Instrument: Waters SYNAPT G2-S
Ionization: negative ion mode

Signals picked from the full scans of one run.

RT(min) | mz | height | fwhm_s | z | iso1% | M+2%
13.31 | 173.997 | 1.0e4 | 4 | 2 | 15 | -
13.31 | 213.976 | 1.0e4 | 4 | 2 | 17 | -
13.31 | 200.995 | 9.5e3 | 3 | - | - | -
13.31 | 204.981 | 9.4e3 | 5 | - | - | -
13.31 | 134.894 | 7.7e3 | 3 | - | - | -
13.31 | 252.043 | 7.5e3 | 4 | - | - | -
13.31 | 215.991 | 7.3e3 | 4 | - | - | -
13.31 | 320.036 | 7.1e3 | 5 | - | - | -
13.31 | 438.978 | 6.1e3 | 5 | - | - | -
13.31 | 253.049 | 5.6e3 | 3 | - | - | -
13.31 | 454.973 | 5.5e3 | 4 | - | - | -
13.31 | 335.023 | 5.0e3 | 3 | - | - | -
13.31 | 349.002 | 4.7e3 | 3 | - | - | -
13.31 | 268.038 | 4.6e3 | 3 | - | - | -
13.39 | 174.956 | 1.1e4 | 9 | 1 | 4 | -
13.39 | 304.914 | 7.2e3 | 4 | - | - | -
